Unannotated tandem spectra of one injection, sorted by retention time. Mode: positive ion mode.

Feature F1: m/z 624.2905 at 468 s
624.290 / 0.43; 622.027 / 0.02; 573.248 / 0.04; 564.266 / 0.02; 563.260 / 0.14; 562.253 / 0.33; 561.251 / 1.00; 546.258 / 0.02; 534.256 / 0.03; 533.255 / 0.07; 518.262 / 0.03; 517.258 / 0.07; 487.249 / 0.03

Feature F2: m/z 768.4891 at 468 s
768.489 / 0.76; 765.545 / 0.03; 752.548 / 0.09; 608.433 / 0.03; 492.323 / 0.03; 314.271 / 0.06; 313.272 / 0.08; 307.223 / 0.04; 287.174 / 0.03; 277.214 / 0.08; 260.165 / 0.03; 234.194 / 0.04; 233.188 / 0.10; 214.181 / 0.03; 209.125 / 0.03; 193.084 / 0.05; 191.108 / 0.04; 165.087 / 0.06; 150.064 / 0.10; 149.059 / 1.00; 147.082 / 0.05; 145.097 / 0.03; 135.115 / 0.03; 133.087 / 0.08; 105.034 / 0.07

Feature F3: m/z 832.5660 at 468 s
832.567 / 1.00; 601.470 / 0.05; 497.300 / 0.07; 398.204 / 0.05; 347.267 / 0.06; 347.212 / 0.04; 313.273 / 0.13; 287.170 / 0.04; 279.221 / 0.06; 269.154 / 0.04; 257.250 / 0.07; 249.179 / 0.04; 240.199 / 0.04; 233.193 / 0.05; 214.178 / 0.06; 205.072 / 0.04

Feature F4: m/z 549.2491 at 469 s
549.248 / 0.97; 547.407 / 0.33; 547.308 / 0.06; 546.405 / 1.00; 545.401 / 0.14; 534.258 / 0.08; 534.224 / 0.05; 531.242 / 0.08; 523.262 / 0.08; 522.256 / 0.11; 521.253 / 0.26; 495.264 / 0.06; 494.263 / 0.12; 493.262 / 0.15; 478.227 / 0.07; 477.231 / 0.09; 476.221 / 0.23; 475.240 / 0.10; 462.203 / 0.06; 461.240 / 0.06; 461.197 / 0.22; 453.219 / 0.07; 452.218 / 0.10; 449.232 / 0.06; 447.222 / 0.11; 436.225 / 0.06; 434.250 / 0.06; 433.210 / 0.14; 421.246 / 0.13; 420.234 / 0.06; 419.172 / 0.08; 406.210 / 0.06; 393.187 / 0.05; 349.182 / 0.07; 188.053 / 0.10; 119.090 / 0.06

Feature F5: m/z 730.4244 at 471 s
730.422 / 1.00; 728.427 / 0.06; 727.422 / 0.05; 726.465 / 0.07; 501.239 / 0.07; 313.267 / 0.06; 307.229 / 0.04; 166.097 / 0.04; 150.063 / 0.08; 149.058 / 0.08

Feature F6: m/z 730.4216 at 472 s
730.422 / 1.00; 726.464 / 0.07; 402.293 / 0.05; 313.269 / 0.11; 149.060 / 0.08; 145.100 / 0.08

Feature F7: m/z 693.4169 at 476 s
693.419 / 1.00; 683.465 / 0.04; 673.967 / 0.05; 615.426 / 0.05; 498.314 / 0.10; 497.309 / 0.25; 437.184 / 0.06; 324.214 / 0.08; 313.274 / 0.15; 307.211 / 0.05; 306.209 / 0.28; 280.225 / 0.06; 243.084 / 0.07; 239.233 / 0.06; 219.094 / 0.10; 201.068 / 0.08; 109.101 / 0.05

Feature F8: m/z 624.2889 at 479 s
624.286 / 0.61; 622.394 / 0.04; 622.268 / 0.04; 622.028 / 0.50; 581.271 / 0.07; 564.256 / 0.05; 563.256 / 0.16; 562.342 / 0.03; 562.253 / 0.42; 561.250 / 1.00; 558.013 / 0.04; 546.258 / 0.07; 543.251 / 0.05; 541.012 / 0.07; 540.005 / 0.06; 534.226 / 0.04; 533.247 / 0.10; 517.258 / 0.10; 503.246 / 0.04; 491.226 / 0.03; 489.269 / 0.07; 487.244 / 0.07; 477.988 / 0.04; 475.995 / 0.04; 475.240 / 0.05; 474.245 / 0.04; 473.234 / 0.05; 473.187 / 0.05; 465.357 / 0.07; 465.217 / 0.04; 422.233 / 0.05; 415.982 / 0.04; 413.969 / 0.04; 393.968 / 0.04; 387.195 / 0.03; 313.277 / 0.04

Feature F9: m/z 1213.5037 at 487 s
627.273 / 0.03; 626.261 / 0.05; 625.261 / 0.14; 611.276 / 0.03; 610.273 / 0.06; 609.269 / 0.21; 608.258 / 0.30; 607.254 / 1.00; 606.239 / 0.07; 605.240 / 0.14

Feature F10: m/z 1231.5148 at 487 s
627.278 / 0.11; 626.267 / 0.42; 625.372 / 0.05; 625.267 / 1.00; 624.259 / 0.06; 623.247 / 0.15; 610.270 / 0.09; 609.271 / 0.48; 608.256 / 0.32; 607.255 / 0.78; 606.248 / 0.05; 605.231 / 0.08; 565.247 / 0.08; 360.234 / 0.07; 358.228 / 0.04; 109.103 / 0.06

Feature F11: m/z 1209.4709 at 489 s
1209.483 / 0.03; 611.273 / 0.03; 610.273 / 0.07; 609.270 / 0.18; 608.257 / 0.07; 607.254 / 0.34; 606.244 / 0.42; 605.359 / 0.02; 605.240 / 1.00; 604.226 / 0.15; 603.226 / 0.31; 587.221 / 0.02; 548.254 / 0.02; 529.223 / 0.04

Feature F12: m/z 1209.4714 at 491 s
622.224 / 0.04; 611.274 / 0.03; 610.268 / 0.07; 609.271 / 0.30; 608.255 / 0.16; 607.253 / 0.40; 606.238 / 0.44; 605.240 / 1.00; 604.224 / 0.29; 603.223 / 0.70; 591.259 / 0.03; 548.254 / 0.05; 547.232 / 0.04; 545.216 / 0.04; 530.223 / 0.05; 529.228 / 0.04; 527.213 / 0.05; 500.212 / 0.04; 499.206 / 0.03; 313.275 / 0.04

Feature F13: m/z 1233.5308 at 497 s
632.266 / 0.08; 631.252 / 1.00; 629.237 / 0.03; 627.272 / 0.19; 627.226 / 0.04; 626.267 / 0.28; 625.336 / 0.06; 625.265 / 0.72; 624.244 / 0.07; 623.246 / 0.09; 622.232 / 0.05; 621.266 / 0.11; 613.243 / 0.13; 611.282 / 0.07; 610.269 / 0.46; 609.269 / 0.83; 608.898 / 0.04; 607.248 / 0.06; 591.262 / 0.06; 587.260 / 0.08; 581.271 / 0.05; 581.219 / 0.07; 555.240 / 0.22; 538.228 / 0.04; 537.222 / 0.13; 511.256 / 0.05

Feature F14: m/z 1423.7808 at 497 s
819.584 / 0.04; 819.469 / 0.03; 810.500 / 0.06; 810.459 / 0.04; 626.265 / 0.05; 625.258 / 0.08; 611.279 / 0.12; 610.273 / 0.71; 609.270 / 1.00; 608.264 / 0.04; 591.255 / 0.06

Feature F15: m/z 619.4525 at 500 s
558.010 / 0.63; 540.004 / 0.59; 523.215 / 0.35; 503.242 / 0.57; 491.201 / 0.52; 479.323 / 0.37; 475.996 / 0.61; 393.975 / 1.00; 313.273 / 0.43; 248.986 / 0.61; 151.078 / 0.95

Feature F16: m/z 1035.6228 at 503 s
1035.625 / 1.00; 1015.641 / 0.01; 1013.645 / 0.01; 977.609 / 0.02; 976.607 / 0.06; 975.606 / 0.10; 916.587 / 0.03; 915.581 / 0.04; 855.543 / 0.02; 795.536 / 0.01; 630.434 / 0.01; 600.485 / 0.02; 599.477 / 0.01; 317.204 / 0.01; 303.264 / 0.02; 255.183 / 0.02; 225.165 / 0.02; 173.131 / 0.02; 159.120 / 0.02; 157.103 / 0.01; 133.102 / 0.01; 111.080 / 0.02

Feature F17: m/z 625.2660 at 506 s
625.266 / 1.00; 623.286 / 0.54; 623.028 / 0.07; 622.029 / 0.18; 606.280 / 0.06; 605.272 / 0.05; 573.249 / 0.08; 566.248 / 0.06; 565.242 / 0.12; 564.268 / 0.08; 558.009 / 0.05; 545.249 / 0.09; 539.256 / 0.06; 538.255 / 0.11; 537.245 / 0.08; 536.235 / 0.06; 535.233 / 0.06; 523.231 / 0.07; 522.256 / 0.05; 521.253 / 0.07; 518.257 / 0.05; 503.238 / 0.12; 494.257 / 0.09; 493.260 / 0.05; 492.214 / 0.05; 491.199 / 0.06; 490.234 / 0.05; 489.239 / 0.05; 477.221 / 0.08; 467.237 / 0.06; 465.226 / 0.09; 453.220 / 0.06; 452.213 / 0.09; 451.214 / 0.15; 421.234 / 0.10; 313.269 / 0.06

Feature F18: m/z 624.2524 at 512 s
624.253 / 1.00; 622.027 / 0.68; 621.442 / 0.07; 606.348 / 0.07; 605.237 / 0.13; 605.159 / 0.07; 579.256 / 0.13; 577.245 / 0.12; 566.235 / 0.09; 564.234 / 0.11; 563.233 / 0.10; 551.264 / 0.07; 549.249 / 0.12; 549.215 / 0.08; 538.247 / 0.11; 537.245 / 0.34; 536.239 / 0.77; 534.264 / 0.07; 533.256 / 0.08; 524.245 / 0.08; 522.224 / 0.08; 521.285 / 0.08; 520.243 / 0.30; 519.236 / 0.66; 503.211 / 0.11; 502.234 / 0.26; 501.227 / 0.43; 493.208 / 0.07; 492.245 / 0.10; 492.211 / 0.21; 491.207 / 0.57; 487.215 / 0.11; 478.239 / 0.07; 477.226 / 0.13; 475.244 / 0.13; 464.215 / 0.19

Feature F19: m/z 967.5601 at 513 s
967.558 / 1.00; 963.614 / 0.07; 950.570 / 0.04; 949.541 / 0.08; 924.533 / 0.05; 923.525 / 0.14; 922.519 / 0.21; 921.514 / 0.56; 897.545 / 0.04; 879.495 / 0.09; 841.474 / 0.06; 840.482 / 0.08; 839.479 / 0.14; 759.395 / 0.04; 750.510 / 0.05; 732.388 / 0.06; 731.377 / 0.12; 660.364 / 0.13; 659.361 / 0.17; 637.378 / 0.06; 594.281 / 0.07; 593.273 / 0.05; 588.465 / 0.06; 587.463 / 0.05; 546.420 / 0.04; 463.133 / 0.07; 405.141 / 0.04; 363.087 / 0.05; 347.095 / 0.04; 315.273 / 0.06; 314.276 / 0.11; 313.272 / 0.23; 257.191 / 0.05; 239.174 / 0.04; 201.070 / 0.05; 145.100 / 0.04

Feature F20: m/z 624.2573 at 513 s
622.029 / 0.98; 605.271 / 0.14; 605.230 / 0.13; 592.259 / 0.31; 591.261 / 0.62; 563.230 / 0.14; 561.240 / 0.13; 560.233 / 0.29; 559.234 / 0.58; 551.260 / 0.23; 550.254 / 0.30; 549.248 / 1.00; 537.243 / 0.22; 536.242 / 0.72; 535.235 / 0.14; 532.244 / 0.22; 531.238 / 0.61; 521.249 / 0.31; 520.240 / 0.19; 519.240 / 0.37; 516.248 / 0.21; 515.245 / 0.39; 513.229 / 0.12; 504.216 / 0.13; 503.239 / 0.17; 502.232 / 0.15; 501.227 / 0.30; 492.249 / 0.16; 491.209 / 0.41; 486.235 / 0.13; 486.205 / 0.15; 485.234 / 0.33; 477.227 / 0.20; 476.223 / 0.16; 465.228 / 0.15; 447.228 / 0.12

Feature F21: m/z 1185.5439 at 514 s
596.288 / 0.02; 595.279 / 0.12; 594.279 / 0.42; 593.276 / 1.00; 592.264 / 0.09; 591.258 / 0.21; 590.245 / 0.05; 589.242 / 0.07

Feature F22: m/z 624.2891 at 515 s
624.289 / 1.00; 622.030 / 0.15; 605.275 / 0.04; 592.262 / 0.10; 591.260 / 0.26; 573.248 / 0.04; 564.270 / 0.05; 560.234 / 0.14; 559.234 / 0.37; 551.257 / 0.05; 550.252 / 0.17; 549.248 / 0.55; 536.243 / 0.05; 535.246 / 0.04; 533.251 / 0.04; 532.240 / 0.12; 531.238 / 0.29; 522.257 / 0.03; 521.254 / 0.11; 519.237 / 0.05; 516.247 / 0.07; 515.244 / 0.10; 513.226 / 0.05; 504.246 / 0.04; 503.244 / 0.07; 501.225 / 0.04; 500.220 / 0.04; 499.242 / 0.03; 492.252 / 0.05; 487.208 / 0.04; 486.207 / 0.07; 485.230 / 0.16; 477.230 / 0.05; 476.221 / 0.08; 460.224 / 0.04; 459.224 / 0.03

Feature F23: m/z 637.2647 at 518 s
637.260 / 1.00; 635.256 / 0.07; 606.248 / 0.06; 565.236 / 0.12; 564.233 / 0.05; 563.224 / 0.22; 552.265 / 0.09; 551.259 / 0.44; 550.256 / 0.68; 537.263 / 0.06; 535.235 / 0.15; 518.232 / 0.06; 506.261 / 0.08; 505.256 / 0.08; 502.226 / 0.12; 501.227 / 0.18; 500.214 / 0.06; 492.247 / 0.07; 491.247 / 0.10; 313.268 / 0.07; 183.114 / 0.05; 140.118 / 0.05

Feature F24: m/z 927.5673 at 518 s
924.629 / 0.04; 747.512 / 0.11; 729.498 / 0.05; 603.462 / 0.13; 586.452 / 0.12; 585.449 / 0.21; 506.398 / 0.07; 505.387 / 0.15; 491.262 / 0.04; 484.373 / 0.05; 483.368 / 0.07; 466.359 / 0.07; 465.355 / 0.14; 411.196 / 0.05; 348.222 / 0.05; 347.222 / 0.09; 315.275 / 0.06; 314.277 / 0.19; 313.273 / 1.00; 283.148 / 0.08; 274.188 / 0.05; 273.186 / 0.07; 267.156 / 0.09; 255.172 / 0.08; 249.150 / 0.09; 237.160 / 0.05; 228.130 / 0.04; 227.126 / 0.11; 199.150 / 0.05; 176.116 / 0.05; 175.115 / 0.05; 173.043 / 0.05; 159.117 / 0.04; 135.078 / 0.05; 121.100 / 0.05; 119.086 / 0.04

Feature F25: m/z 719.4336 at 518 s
719.431 / 1.00; 701.493 / 0.12; 700.487 / 0.17; 560.471 / 0.05; 498.303 / 0.12; 497.306 / 0.26; 463.192 / 0.12; 390.197 / 0.05; 314.282 / 0.09; 313.273 / 0.07; 245.112 / 0.10; 188.050 / 0.08; 157.106 / 0.06; 145.106 / 0.06

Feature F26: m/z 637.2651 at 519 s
637.266 / 1.00; 624.257 / 0.02; 605.232 / 0.02; 590.233 / 0.02; 578.246 / 0.04; 575.267 / 0.03; 574.219 / 0.03; 566.279 / 0.03; 565.263 / 0.04; 564.229 / 0.04; 563.227 / 0.08; 552.258 / 0.09; 551.260 / 0.24; 550.257 / 0.83; 549.256 / 0.02; 536.244 / 0.04; 535.237 / 0.10; 519.233 / 0.04; 519.193 / 0.03; 506.261 / 0.05; 506.226 / 0.03; 505.252 / 0.06; 503.216 / 0.05; 502.236 / 0.05; 501.226 / 0.14; 500.206 / 0.04; 492.247 / 0.15; 491.242 / 0.32; 490.231 / 0.03; 489.228 / 0.03; 479.249 / 0.03; 447.249 / 0.02; 446.247 / 0.04; 445.227 / 0.02; 313.270 / 0.02; 269.126 / 0.02

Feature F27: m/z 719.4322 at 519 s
719.433 / 1.00; 717.397 / 0.06; 700.489 / 0.10; 519.397 / 0.05; 499.311 / 0.06; 498.306 / 0.07; 497.308 / 0.21; 475.322 / 0.04; 464.198 / 0.07; 463.190 / 0.16; 314.274 / 0.07; 313.273 / 0.05; 246.115 / 0.04; 239.235 / 0.07; 109.030 / 0.04

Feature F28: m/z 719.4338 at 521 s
719.435 / 1.00; 717.424 / 0.06; 701.522 / 0.04; 700.484 / 0.11; 498.312 / 0.08; 497.309 / 0.19; 463.192 / 0.13; 313.270 / 0.11; 301.217 / 0.04; 239.235 / 0.05; 213.170 / 0.04; 173.130 / 0.05; 159.124 / 0.05; 127.037 / 0.06

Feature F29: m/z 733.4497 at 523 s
733.448 / 1.00; 731.524 / 0.03; 531.397 / 0.03; 498.306 / 0.07; 497.308 / 0.23; 478.219 / 0.03; 477.208 / 0.16; 433.179 / 0.04; 401.287 / 0.06; 313.274 / 0.10; 259.127 / 0.08; 239.233 / 0.04; 159.115 / 0.05

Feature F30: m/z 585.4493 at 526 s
585.447 / 0.19; 571.231 / 0.15; 569.373 / 0.08; 546.229 / 0.18; 545.251 / 0.30; 543.247 / 0.09; 530.228 / 0.15; 529.219 / 0.50; 527.207 / 0.10; 513.225 / 1.00; 511.214 / 0.29; 509.204 / 0.13; 504.247 / 0.11; 502.237 / 0.35; 501.225 / 0.16; 498.203 / 0.14; 496.194 / 0.09; 489.229 / 0.25; 488.216 / 0.13; 487.222 / 0.11; 486.242 / 0.30; 485.232 / 0.62; 484.221 / 0.31; 483.217 / 0.38; 483.031 / 0.11; 470.205 / 0.10; 458.241 / 0.22; 457.237 / 0.48; 455.230 / 0.09; 441.200 / 0.09; 332.225 / 0.13; 331.221 / 0.17; 313.275 / 0.24; 257.187 / 0.11; 189.167 / 0.08; 173.133 / 0.09

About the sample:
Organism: Cyanobacteria
Instrument: maXis
Study: Cyanobacteria Plate 32 33 34
Accession: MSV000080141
